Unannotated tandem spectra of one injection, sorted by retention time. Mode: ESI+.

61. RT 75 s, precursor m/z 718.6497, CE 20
73.029 157
87.045 255
89.060 999
119.086 226
133.086 994
177.113 686
184.073 257
186.852 144
199.168 195
227.200 902

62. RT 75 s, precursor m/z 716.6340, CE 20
59.050 131
89.060 321
101.060 567
117.091 160
119.086 999
133.086 243
171.138 191
177.113 169
190.121 114
201.802 88
206.926 82
227.201 491
282.280 627
283.283 718
284.286 235
300.293 126
437.194 126
699.392 93

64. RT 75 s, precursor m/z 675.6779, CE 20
59.050 63
71.074 178
87.045 62
89.060 401
117.092 70
133.086 361
177.112 117
227.201 999
228.204 91
243.123 46
287.150 51
331.175 43

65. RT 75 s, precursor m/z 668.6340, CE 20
59.050 310
73.029 277
89.061 746
95.050 222
119.086 323
127.898 199
133.086 556
227.201 999
245.795 208
255.233 212
437.190 340
494.656 228

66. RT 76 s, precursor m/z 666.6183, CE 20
52.061 108
57.035 142
59.050 999
66.969 102
87.045 151
89.060 320
97.066 128
115.076 160
117.091 903
119.086 119
133.086 476
175.133 289
177.113 185
227.200 802
233.175 210
245.784 142
291.217 142
506.876 135

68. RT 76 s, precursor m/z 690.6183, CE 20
83.990 116
87.045 190
89.060 879
110.868 121
133.086 999
171.139 259
177.112 383
206.136 158
227.200 375
255.231 612
256.234 145
259.171 187
270.250 115
328.195 119
335.001 117
416.306 117
588.164 156

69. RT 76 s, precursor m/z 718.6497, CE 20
73.029 193
87.045 233
89.060 841
119.086 200
133.087 772
152.827 118
177.112 469
195.124 141
199.169 298
220.855 136
227.201 999
246.977 149
255.232 441
348.330 147
437.196 138
494.151 151

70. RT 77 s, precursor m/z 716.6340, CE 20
59.050 278
87.045 162
89.060 409
101.060 901
117.091 171
119.086 999
120.089 120
126.987 110
133.086 482
140.844 115
171.138 214
177.113 200
227.201 741
282.280 620
283.283 612
284.284 155
300.291 121
437.193 181

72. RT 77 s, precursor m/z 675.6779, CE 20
59.050 57
87.045 74
89.060 362
117.091 64
133.086 363
177.113 159
227.201 999
228.204 90
239.149 47
287.148 52
331.175 43

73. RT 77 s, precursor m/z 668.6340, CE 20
71.075 999
71.078 140
89.061 133
119.086 60
133.086 189
177.113 64
183.103 69
215.129 68
227.201 283
255.231 114
514.879 58
651.060 66

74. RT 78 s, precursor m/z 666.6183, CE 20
57.035 188
59.050 999
89.060 375
115.076 123
117.092 734
118.095 139
123.938 135
133.086 351
175.133 248
177.113 179
227.201 537
231.188 141
233.174 193
275.776 129
307.789 128
426.871 145
636.353 136

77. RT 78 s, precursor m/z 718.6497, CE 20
50.001 145
63.057 126
87.045 207
89.060 876
133.086 796
154.032 148
160.154 124
166.006 141
177.113 420
177.190 132
184.074 158
199.171 142
227.201 999
255.233 452
260.807 145
262.129 144
304.262 155

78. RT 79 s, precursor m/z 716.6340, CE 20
53.056 142
59.050 285
65.926 164
70.938 138
89.061 468
101.060 999
103.039 193
117.091 336
118.958 138
119.086 644
133.086 531
153.199 135
177.112 171
227.201 755
272.343 154
282.278 292
283.283 315
438.194 176

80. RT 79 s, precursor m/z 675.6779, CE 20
59.050 83
87.045 57
89.060 370
117.092 70
133.086 363
177.113 120
227.201 999
228.203 101
283.175 44

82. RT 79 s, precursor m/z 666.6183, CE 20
59.050 427
60.053 69
71.074 999
71.078 135
73.029 71
89.060 116
95.050 60
115.076 107
117.091 342
133.086 114
175.134 134
177.112 89
227.201 179
233.175 88
239.147 56
255.231 74

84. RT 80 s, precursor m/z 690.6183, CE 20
50.991 221
86.058 196
87.045 278
89.060 981
133.087 999
171.138 314
172.055 218
177.112 610
227.200 520
255.231 591
256.236 298
259.169 310
322.783 225

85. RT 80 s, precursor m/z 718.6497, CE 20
89.061 999
133.086 966
169.925 196
177.112 298
199.171 238
227.201 444
255.232 559
439.952 226

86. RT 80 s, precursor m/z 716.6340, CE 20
57.035 137
59.050 202
80.949 143
89.060 525
101.060 999
104.071 129
104.968 129
117.091 412
119.086 248
133.086 366
158.085 142
175.134 164
177.113 137
182.922 142
227.201 780
437.188 144
486.281 163

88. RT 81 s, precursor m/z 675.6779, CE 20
59.050 183
87.045 43
89.060 421
117.092 144
131.071 45
133.086 422
175.133 47
177.112 182
195.122 43
199.097 53
227.201 999
228.204 79
239.148 59
283.177 46
529.481 42

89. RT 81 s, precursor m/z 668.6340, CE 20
59.050 360
63.026 248
89.061 563
117.091 266
133.086 539
162.808 232
227.201 999
243.236 250
255.232 327
369.303 378
548.702 266

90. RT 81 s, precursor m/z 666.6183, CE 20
59.050 999
89.060 337
103.040 105
115.076 160
117.091 622
133.086 179
164.048 113
175.133 302
198.859 123
227.200 273
238.824 110
242.119 110
297.176 121
599.881 130

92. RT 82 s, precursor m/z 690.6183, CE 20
59.050 250
73.029 345
89.060 999
133.086 845
147.110 202
171.138 347
177.112 272
255.232 845
256.236 229
258.778 217
291.766 213
629.231 247

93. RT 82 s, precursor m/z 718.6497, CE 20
89.060 999
123.156 229
133.086 731
140.816 197
154.123 213
155.891 224
177.112 341
227.202 231
255.231 539

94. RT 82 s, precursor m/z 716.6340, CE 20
59.050 457
89.061 359
101.054 138
101.060 999
117.091 401
119.085 177
133.086 601
163.821 145
177.113 260
204.215 178
227.200 963
543.226 168

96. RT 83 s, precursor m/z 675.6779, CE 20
59.050 156
73.029 77
87.045 124
89.060 487
117.091 157
133.086 471
175.135 47
177.112 160
227.201 999
283.176 90
354.013 55

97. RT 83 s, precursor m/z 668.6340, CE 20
87.045 371
89.060 597
133.086 555
171.874 351
199.133 590
227.201 999
255.231 427
395.319 480
538.615 357
556.231 370

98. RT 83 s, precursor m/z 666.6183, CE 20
57.035 138
59.050 999
68.010 121
89.060 180
109.116 107
115.075 146
117.091 621
175.133 361
227.201 233
233.175 253
245.105 124
255.231 157
264.921 125
347.105 128

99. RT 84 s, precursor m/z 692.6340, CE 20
59.656 212
66.602 226
73.029 619
77.850 245
97.709 999
99.344 219
133.086 549
227.545 416

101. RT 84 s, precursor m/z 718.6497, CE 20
87.045 341
89.061 612
101.991 331
133.086 999
177.113 405
199.169 353
219.237 283
227.200 544
248.907 323
255.231 428
555.639 348
648.383 300

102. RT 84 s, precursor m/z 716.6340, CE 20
59.050 272
89.060 264
101.060 999
117.091 181
130.873 133
131.045 137
133.086 326
227.201 644
381.693 155
394.215 158
408.216 175
556.658 145
560.628 155

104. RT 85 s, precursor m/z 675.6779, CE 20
59.050 103
89.060 369
105.878 42
117.092 110
131.069 42
133.086 439
133.096 62
175.133 52
177.112 105
227.178 46
227.200 999
228.204 118
243.124 50
287.149 82
331.175 48
513.792 40

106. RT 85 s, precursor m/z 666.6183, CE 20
59.050 999
89.061 260
117.091 634
133.086 241
175.133 384
177.112 156
189.061 143
227.201 198
233.174 166
426.350 136

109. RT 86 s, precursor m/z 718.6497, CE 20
71.069 130
71.074 999
71.077 209
89.060 205
101.060 74
133.086 194
177.112 77
199.993 73
227.201 87
255.230 140
318.863 76
504.382 57

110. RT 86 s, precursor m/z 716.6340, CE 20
59.050 129
89.061 218
92.881 115
98.875 99
101.060 999
114.859 111
117.092 136
119.086 171
133.087 179
175.133 135
227.201 474
264.136 113

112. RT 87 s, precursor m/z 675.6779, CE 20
59.050 124
73.029 50
87.045 96
89.060 422
109.102 47
117.091 133
129.025 43
131.070 43
133.086 407
177.112 137
227.201 999
228.204 125
239.149 58
287.148 73
331.178 43

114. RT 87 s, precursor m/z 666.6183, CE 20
59.050 999
89.061 193
109.008 109
115.076 145
117.091 687
117.098 96
133.086 295
175.134 201
227.201 241
233.174 172
255.233 139

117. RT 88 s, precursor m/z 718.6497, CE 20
80.949 376
89.060 999
133.086 917
177.112 507
227.201 354
255.232 719
261.957 313
585.809 288
666.586 280

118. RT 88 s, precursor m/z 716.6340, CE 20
52.066 51
52.934 57
59.050 231
71.073 999
89.060 148
101.060 415
117.092 128
133.086 122
177.112 90
227.201 250
267.977 55

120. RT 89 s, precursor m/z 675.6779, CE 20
59.050 133
59.062 43
87.045 68
89.060 407
117.091 176
133.086 384
175.097 70
175.132 49
177.112 142
227.201 999
228.204 88
287.150 62
456.871 59

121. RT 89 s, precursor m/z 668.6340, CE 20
59.050 398
89.060 707
121.910 376
133.086 666
199.132 441
215.126 449
227.201 999
250.291 417
255.232 692
393.996 431

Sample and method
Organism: Homo sapiens
Mass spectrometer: Thermo Q Exactive Plus Orbitrap
Sample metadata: material: adipose tissue; clinical group: lean; depot location: Subcutaneous
Dataset: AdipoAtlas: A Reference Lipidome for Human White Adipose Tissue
